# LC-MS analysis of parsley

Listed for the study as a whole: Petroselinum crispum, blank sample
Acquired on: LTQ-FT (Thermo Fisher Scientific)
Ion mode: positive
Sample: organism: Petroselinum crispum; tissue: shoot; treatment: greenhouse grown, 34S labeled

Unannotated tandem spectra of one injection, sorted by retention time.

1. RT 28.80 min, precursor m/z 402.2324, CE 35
strong (>30%): 195.083 196.087

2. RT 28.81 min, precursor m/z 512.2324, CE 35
strong (>30%): 166.024 332.371 350.228 383.298 394.243 447.143 476.379 494.095
medium (5-30%): 210.048 228.229 314.099 333.026 362.929 366.366 374.066 380.253 390.859 393.261 452.131 470.945 477.495 503.849

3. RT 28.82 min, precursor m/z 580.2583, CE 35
strong (>30%): 166.029 239.171
medium (5-30%): 282.690 298.087 400.338 400.976 448.080 495.876 544.248 562.238 570.947
weak (<5%): 251.134 397.371 414.378 461.671 547.866

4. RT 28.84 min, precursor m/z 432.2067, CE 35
strong (>30%): 252.902 270.230 414.345
medium (5-30%): 150.040 208.929 223.991 251.733 271.156 295.197 314.019 330.096 339.725 343.946 379.159 388.233 396.221 396.830 401.334 413.251 415.286
weak (<5%): 218.883 259.177

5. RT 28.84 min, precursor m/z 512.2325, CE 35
strong (>30%): 165.966 332.702 350.160 379.235 494.275
medium (5-30%): 210.012 319.971 349.291 351.391 362.214 363.006 393.010 394.132 407.293 458.857 466.245 467.202 468.092 476.819 482.849 495.190 502.892

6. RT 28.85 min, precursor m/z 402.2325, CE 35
strong (>30%): 195.065 196.135

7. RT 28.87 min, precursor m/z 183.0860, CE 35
strong (>30%): 146.953 164.914
medium (5-30%): 128.972 141.861
weak (<5%): 68.960 111.018

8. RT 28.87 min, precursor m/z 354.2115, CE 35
strong (>30%): 156.990 318.804 326.334 331.140 336.047
medium (5-30%): 115.999 138.981 171.979 207.839 210.229 231.268 248.945 251.052 257.997 268.218 280.010 290.995 293.944 297.363 308.664 313.333 336.817

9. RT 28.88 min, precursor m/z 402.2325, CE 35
strong (>30%): 195.053 196.098
weak (<5%): 357.003 385.163

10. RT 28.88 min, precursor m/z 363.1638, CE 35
strong (>30%): 216.202 345.256
medium (5-30%): 152.919 201.111 203.134 234.164 291.117 292.096 299.020 307.122 309.166 316.981 320.236 321.117 335.168 344.328 346.151
weak (<5%): 168.845 231.046 266.251 272.145 327.232

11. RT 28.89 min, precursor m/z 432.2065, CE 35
strong (>30%): 270.047 388.113 401.228 414.316
medium (5-30%): 166.009 243.184 248.246 258.898 271.020 276.909 293.805 303.144 346.031 367.871 386.268 396.128 397.103 405.204 412.934 415.214 422.661 423.283

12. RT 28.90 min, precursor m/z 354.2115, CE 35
strong (>30%): 157.031 257.788 318.842 326.402 336.074
medium (5-30%): 139.082 161.157 173.972 175.193 230.052 268.244 279.986 281.074 291.225 293.851 297.879 313.300 331.162 335.123 337.144 344.848 345.670

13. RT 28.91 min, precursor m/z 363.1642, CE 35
strong (>30%): 216.165 345.134
medium (5-30%): 109.062 201.130 211.144 225.049 230.121 232.116 239.964 245.252 291.115 291.954 302.214 319.062 326.961 335.415 346.311 354.274
weak (<5%): 153.875 224.119 265.334 303.057

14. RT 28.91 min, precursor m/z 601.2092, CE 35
strong (>30%): 439.289
medium (5-30%): 229.136 372.687 421.057 431.389 449.952 472.111 486.356 512.786 535.345 580.110 583.231
weak (<5%): 293.024 307.210 359.414 406.810 454.142 478.354 483.114 503.154 531.376 569.257

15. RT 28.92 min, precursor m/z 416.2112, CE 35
strong (>30%): 209.070
medium (5-30%): 163.049 191.055

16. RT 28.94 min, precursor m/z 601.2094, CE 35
strong (>30%): 439.080
medium (5-30%): 424.327 439.967 472.392 483.210 486.187 583.221
weak (<5%): 229.012 425.279 453.239 481.967 548.532 554.897

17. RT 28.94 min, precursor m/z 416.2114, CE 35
strong (>30%): 208.985
medium (5-30%): 163.048 190.955

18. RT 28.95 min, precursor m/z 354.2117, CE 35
strong (>30%): 157.050 326.328 336.125
medium (5-30%): 110.989 139.046 162.178 170.019 200.049 211.142 222.150 251.974 257.904 277.175 298.200 308.023 309.094 313.388 318.369 318.992 330.712 339.214 341.172

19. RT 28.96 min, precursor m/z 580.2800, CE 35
strong (>30%): 239.068
medium (5-30%): 401.034

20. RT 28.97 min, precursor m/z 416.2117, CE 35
strong (>30%): 209.066
medium (5-30%): 163.048 191.021

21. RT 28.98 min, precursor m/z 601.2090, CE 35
strong (>30%): 439.104 583.164
medium (5-30%): 295.244 296.171 424.240 425.175 432.121 469.250 472.064 486.411
weak (<5%): 297.255 342.073 404.751 419.277 439.869 455.487 465.121 483.123 584.383

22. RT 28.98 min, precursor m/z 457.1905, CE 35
strong (>30%): 320.926 338.902 439.153
medium (5-30%): 162.993 277.075 281.143 294.023 295.043 320.326 412.054 448.068
weak (<5%): 217.040 258.871 276.113 366.116 438.068 440.141 442.163 448.821

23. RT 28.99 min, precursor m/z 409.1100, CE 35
strong (>30%): 247.122 260.120 261.155 290.914 378.973 400.221
medium (5-30%): 165.889 213.237 262.113 289.850 309.208 349.099 351.116 373.004 391.114 393.390
weak (<5%): 216.812 246.117 277.028 284.971 390.169 392.064

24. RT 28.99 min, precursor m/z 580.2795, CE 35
strong (>30%): 239.197
medium (5-30%): 400.875

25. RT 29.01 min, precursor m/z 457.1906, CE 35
strong (>30%): 320.858 338.912 439.134
medium (5-30%): 163.017 280.782 295.010 448.527
weak (<5%): 144.922 259.092 277.050 398.195 440.259

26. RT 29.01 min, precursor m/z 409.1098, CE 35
strong (>30%): 247.083 261.137 291.050 379.080
medium (5-30%): 216.905 246.172 248.239 260.174 277.072 289.071 290.024 337.058 372.905 390.654 391.377 400.245
weak (<5%): 201.080 228.952 313.116 351.229 363.328 380.988

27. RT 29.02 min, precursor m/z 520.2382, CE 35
strong (>30%): 166.113
medium (5-30%): 164.979 298.129 402.170
weak (<5%): 387.665 401.348 429.319 502.338

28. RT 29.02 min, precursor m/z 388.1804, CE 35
strong (>30%): 209.035
medium (5-30%): 162.980 190.918 195.093 370.091
weak (<5%): 226.138 370.848

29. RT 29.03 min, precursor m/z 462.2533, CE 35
strong (>30%): 166.059 218.977 444.193
medium (5-30%): 195.048 237.104 345.014 363.005 380.408 381.162 426.343

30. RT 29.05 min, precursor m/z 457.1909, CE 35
strong (>30%): 439.138
medium (5-30%): 295.184 320.284 320.950 338.326 339.056
weak (<5%): 162.798 277.118 281.011 440.305

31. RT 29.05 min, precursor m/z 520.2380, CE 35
strong (>30%): 166.043
medium (5-30%): 165.003 298.087 502.131
weak (<5%): 402.090 438.437

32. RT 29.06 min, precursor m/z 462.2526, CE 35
strong (>30%): 166.049 219.011 381.054 444.205
medium (5-30%): 195.101 236.853 345.140 363.092 380.430 426.333
weak (<5%): 193.101 296.684

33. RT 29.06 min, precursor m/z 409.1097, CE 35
strong (>30%): 246.901 260.260 261.253 290.937 379.102
medium (5-30%): 165.986 228.124 228.997 262.122 277.030 289.938 321.281 349.180 351.156 363.026 363.921 377.453 390.395 391.246 399.731
weak (<5%): 276.345 280.128

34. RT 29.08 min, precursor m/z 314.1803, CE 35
strong (>30%): 134.917 286.339 295.787
medium (5-30%): 133.892 136.041 152.168 166.114 168.089 216.263 236.112 238.115 242.030 248.068 257.178 264.138 268.042 269.175 271.114 272.931 278.223 299.251 305.340

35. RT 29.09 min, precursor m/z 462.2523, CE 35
strong (>30%): 165.956 218.954 381.097 444.179
medium (5-30%): 195.207 236.939 345.095 363.096 426.271
weak (<5%): 297.056

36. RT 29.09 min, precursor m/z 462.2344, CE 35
strong (>30%): 166.025 218.988 381.059 444.181
medium (5-30%): 194.965 296.946 345.006 363.100 426.236

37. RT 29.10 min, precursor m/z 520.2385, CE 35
strong (>30%): 166.033
medium (5-30%): 164.871 298.001 401.090 402.065 502.280
weak (<5%): 195.051 226.136 354.924

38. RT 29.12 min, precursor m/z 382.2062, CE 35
strong (>30%): 167.085 220.219 364.150
medium (5-30%): 131.023 138.966 157.053 174.958 184.957 203.043 253.154 293.081 311.191 327.763 329.313 336.896 349.841 374.035
weak (<5%): 148.999 184.091 239.096 354.346 364.984

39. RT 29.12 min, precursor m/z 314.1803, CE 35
strong (>30%): 296.265 297.071
medium (5-30%): 135.019 135.979 254.199 286.320 304.363
weak (<5%): 116.948 166.079 168.174 268.022 270.940

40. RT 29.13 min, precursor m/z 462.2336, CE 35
strong (>30%): 165.976 218.993 380.991 444.302
medium (5-30%): 194.976 345.122 363.193 426.367
weak (<5%): 296.904

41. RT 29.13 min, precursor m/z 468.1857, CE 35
strong (>30%): 166.065
medium (5-30%): 252.075 270.062 288.247 289.029 306.009 321.134 414.170 450.101
weak (<5%): 133.952 156.041 162.896 220.223 224.135 265.139 270.834

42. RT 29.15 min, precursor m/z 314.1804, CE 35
strong (>30%): 296.200 297.032
medium (5-30%): 251.854 268.159 286.308
weak (<5%): 151.982 168.084 218.049 270.943 278.930

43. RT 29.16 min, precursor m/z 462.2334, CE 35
strong (>30%): 166.041 218.946 444.210
medium (5-30%): 195.063 236.899 296.800 345.008 363.107 381.044 426.297

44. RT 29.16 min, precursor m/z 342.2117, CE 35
strong (>30%): 134.931 296.894
medium (5-30%): 116.895 180.177 296.154 324.147

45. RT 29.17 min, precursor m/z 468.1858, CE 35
strong (>30%): 166.097
medium (5-30%): 271.121 289.041 306.224 450.252
weak (<5%): 207.104 252.239 265.260 270.310 336.242 350.014 382.270 404.161 414.397

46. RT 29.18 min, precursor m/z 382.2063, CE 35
strong (>30%): 166.971 220.179 364.208
medium (5-30%): 132.994 138.942 166.043 174.928 185.006 292.365 293.176 311.152 328.234 328.982 346.313
weak (<5%): 148.952 202.913 301.278 316.191

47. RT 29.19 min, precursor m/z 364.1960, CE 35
strong (>30%): 120.971 167.142 185.090 202.182 346.031
medium (5-30%): 129.028 141.039 149.119 182.190 195.024 243.258 251.251 259.930 278.018 300.235 306.761 318.214 319.045 320.208 331.861 346.933 349.405

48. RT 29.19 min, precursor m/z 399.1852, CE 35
strong (>30%): 381.224
medium (5-30%): 166.111 167.174 173.064 174.924 219.161 301.054 327.000 341.109 353.054 354.978 370.033 382.435 390.020
weak (<5%): 171.103 220.201 230.103 237.087 281.040 313.380 340.135 390.924

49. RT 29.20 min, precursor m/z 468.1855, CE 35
strong (>30%): 166.020
medium (5-30%): 270.987 288.985 306.087 350.081 450.164 451.058
weak (<5%): 156.001 165.132 265.167 288.222 321.252 348.948 366.193 392.985 432.260

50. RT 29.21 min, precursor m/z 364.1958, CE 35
strong (>30%): 167.091 184.923 202.117 346.147
medium (5-30%): 156.997 189.183 217.230 302.823 310.984 320.044 328.190 347.078
weak (<5%): 120.846 130.080 149.188 209.101 226.191 233.064 283.129 288.855 293.241 319.198

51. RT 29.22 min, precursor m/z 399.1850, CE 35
strong (>30%): 381.224 382.310
medium (5-30%): 175.066 218.264 221.113 231.028 237.200 303.173 309.793 317.832 338.217 367.111 380.339 387.361
weak (<5%): 192.100 226.011 238.162 242.887 310.745 318.891 325.319 353.073

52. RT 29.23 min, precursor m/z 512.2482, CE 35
strong (>30%): 166.081

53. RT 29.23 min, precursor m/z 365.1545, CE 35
strong (>30%): 347.297 348.153
medium (5-30%): 158.034 185.890 203.096 227.121 268.126 293.340 321.145 329.126
weak (<5%): 185.022 225.938 307.804 311.006 329.934 351.670

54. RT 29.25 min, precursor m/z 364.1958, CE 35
strong (>30%): 167.040 184.952 202.134 346.219
medium (5-30%): 125.050 217.017 232.023 247.207 253.146 262.074 277.966 289.116 293.102 297.361 300.187 311.131 328.731 347.094
weak (<5%): 163.858 242.893 279.139 331.897

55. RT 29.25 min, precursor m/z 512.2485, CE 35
strong (>30%): 166.070
weak (<5%): 494.233

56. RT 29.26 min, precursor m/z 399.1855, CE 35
strong (>30%): 381.170
medium (5-30%): 167.040 174.924 177.227 180.996 189.160 213.058 236.043 243.110 277.284 283.267 298.711 310.105 318.222 328.292 335.217 341.133 355.271 362.669 371.256 382.089 390.263

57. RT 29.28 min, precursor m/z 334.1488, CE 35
strong (>30%): 136.942
medium (5-30%): 316.086

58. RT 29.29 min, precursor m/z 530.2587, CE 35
strong (>30%): 165.999
medium (5-30%): 167.032 512.099
weak (<5%): 311.059

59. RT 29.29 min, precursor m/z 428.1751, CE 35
strong (>30%): 320.909 338.978
medium (5-30%): 145.032 162.808 217.093 266.111 302.895 320.107 338.290 356.211
weak (<5%): 159.087 251.990 284.917 375.147 410.220

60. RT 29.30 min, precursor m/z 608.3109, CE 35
strong (>30%): 239.112

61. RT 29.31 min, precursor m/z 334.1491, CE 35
strong (>30%): 136.944
weak (<5%): 316.083

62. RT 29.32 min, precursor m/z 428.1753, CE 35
strong (>30%): 320.925 339.070
medium (5-30%): 162.889 266.158 302.862 320.113 338.406
weak (<5%): 216.991 356.041 410.798

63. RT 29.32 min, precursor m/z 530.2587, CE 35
strong (>30%): 166.055
medium (5-30%): 167.071 512.232
weak (<5%): 412.093
